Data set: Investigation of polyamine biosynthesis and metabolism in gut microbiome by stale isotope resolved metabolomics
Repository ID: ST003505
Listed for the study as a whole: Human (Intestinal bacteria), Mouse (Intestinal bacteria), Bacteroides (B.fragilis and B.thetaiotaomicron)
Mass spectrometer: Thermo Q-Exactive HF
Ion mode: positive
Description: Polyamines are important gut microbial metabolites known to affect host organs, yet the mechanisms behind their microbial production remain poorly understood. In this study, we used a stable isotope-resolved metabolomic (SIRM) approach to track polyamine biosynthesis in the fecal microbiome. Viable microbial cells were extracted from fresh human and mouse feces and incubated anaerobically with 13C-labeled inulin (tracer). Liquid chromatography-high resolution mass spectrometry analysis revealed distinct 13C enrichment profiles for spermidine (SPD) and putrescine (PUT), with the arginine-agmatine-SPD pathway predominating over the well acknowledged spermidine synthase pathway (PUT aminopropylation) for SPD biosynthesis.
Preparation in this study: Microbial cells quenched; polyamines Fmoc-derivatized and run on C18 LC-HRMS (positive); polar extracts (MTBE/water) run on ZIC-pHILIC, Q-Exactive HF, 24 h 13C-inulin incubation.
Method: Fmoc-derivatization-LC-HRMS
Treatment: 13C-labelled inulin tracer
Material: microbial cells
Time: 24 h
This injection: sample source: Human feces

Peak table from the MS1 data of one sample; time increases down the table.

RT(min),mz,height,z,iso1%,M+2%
6.63,443.2284,6.3e5,1,25,-
6.63,159.0763,6.1e5,-,-,-
6.63,420.1524,1.2e6,1,25,-
6.63,195.0803,9.2e5,-,-,-
6.65,391.1269,6.2e5,1,19,-
6.65,414.2016,5.0e5,-,-,-
6.66,147.0763,2.0e6,1,8,-
6.66,116.0528,1.8e6,-,-,-
6.67,80.0500,1.2e6,-,-,-
6.67,237.1975,6.9e5,-,-,-
6.67,240.2074,5.3e5,1,27,-
6.68,216.1591,1.2e6,1,12,-
6.68,238.2008,1.0e6,-,-,-
6.68,236.1941,6.6e5,-,-,-
6.68,231.1775,5.9e5,1,27,22
6.68,254.2047,5.4e5,-,-,-
6.68,102.1280,1.5e6,-,-,-
6.68,130.1542,1.1e6,-,-,-
6.68,385.1211,7.4e5,1,20,-
6.68,256.2114,6.7e5,-,-,-
6.68,178.0773,5.9e5,-,-,-
6.68,239.2042,5.5e5,-,-,-
6.69,81.0704,2.2e6,-,-,-
6.69,355.1283,7.5e5,1,24,-
6.69,195.1378,5.7e5,-,-,-
6.70,390.1269,2.1e6,-,-,-
6.70,97.1015,5.5e5,-,-,-
6.70,207.1411,1.8e6,1,12,8
6.71,79.0548,1.9e6,-,-,-
6.71,87.0809,8.4e5,-,-,-
6.71,438.2017,7.0e5,-,-,-
6.71,192.0323,1.9e6,-,-,-
6.71,136.0214,1.8e6,-,-,-
6.71,149.0264,1.4e6,1,8,-
6.71,775.2342,7.6e5,1,48,19
6.72,797.2159,8.7e5,1,58,18
6.73,116.0528,1.8e6,-,-,-
6.73,139.1116,1.7e6,-,-,-
6.73,426.0766,1.2e6,1,20,15
6.73,324.1225,1.1e6,1,28,-
6.73,118.0864,7.7e5,-,-,-
6.73,88.0762,5.7e5,-,-,-
6.74,135.1167,1.1e6,-,-,-
6.75,102.1280,1.4e6,-,-,-
6.75,130.1535,1.1e6,-,-,-
6.77,139.1116,1.6e6,-,-,-
6.77,149.0448,6.2e5,-,-,-
6.77,211.1801,1.1e6,-,-,-
6.78,130.1542,1.2e6,1,6,-
6.78,211.0751,5.3e5,-,-,-
6.79,214.1799,6.0e5,-,-,-
6.79,102.1280,1.4e6,-,-,-
6.79,466.1968,8.0e5,1,32,-
6.80,193.0646,1.1e6,1,16,-
6.80,232.1903,5.8e5,1,18,-
6.81,114.0915,2.9e6,-,-,-
6.81,104.0497,2.1e6,-,-,-
6.81,88.1126,1.1e6,-,-,-
6.81,165.0697,2.5e6,1,17,-
6.82,115.1119,1.1e6,-,-,-
6.82,173.1647,5.0e5,-,-,-
6.83,130.1542,1.2e6,-,-,-
6.83,234.0909,1.1e6,1,23,-
6.83,118.0652,9.7e5,-,-,-
6.83,292.0964,7.5e5,1,21,-
6.83,452.2175,7.3e5,-,-,-
6.83,662.2769,9.6e5,1,44,24
6.83,680.2447,6.3e5,1,51,88
6.83,678.2379,5.3e5,1,54,-
6.85,104.0498,2.6e6,1,9,-
6.85,81.0704,2.3e6,-,-,-
6.85,91.0394,1.7e6,1,3,-
6.85,129.1274,7.9e5,-,-,-
6.86,87.0445,6.9e5,-,-,-
6.86,334.2946,6.0e5,-,-,-
6.86,362.3259,2.0e6,-,-,-
6.87,454.2606,1.9e6,-,-,-
6.87,130.1542,1.1e6,-,-,-
6.87,149.0448,6.1e5,-,-,-
6.89,290.2686,2.0e6,1,16,-
6.89,456.2673,1.3e6,1,34,-
6.89,452.2538,1.2e6,1,37,-
6.89,88.1126,1.1e6,-,-,-
6.89,385.1210,8.1e5,-,-,-
6.89,455.2640,6.5e5,-,-,-
6.89,408.1912,6.0e5,1,30,-
6.89,246.1519,5.6e5,1,16,-
6.89,139.1116,1.8e6,-,-,-
6.90,136.0214,1.7e6,-,-,-
6.90,102.1280,1.4e6,-,-,-
6.91,417.1579,8.0e5,-,-,-
6.91,516.2073,6.7e5,1,27,-
6.91,421.1099,5.6e5,-,-,-
6.92,444.1859,8.9e5,1,26,-
6.92,399.1281,6.5e5,1,23,-
6.92,123.0806,5.9e5,-,-,-
6.93,114.0915,2.9e6,-,-,-
6.93,116.0528,1.8e6,1,10,-
6.93,265.0703,6.5e5,1,15,-
6.93,81.0704,2.3e6,-,-,-
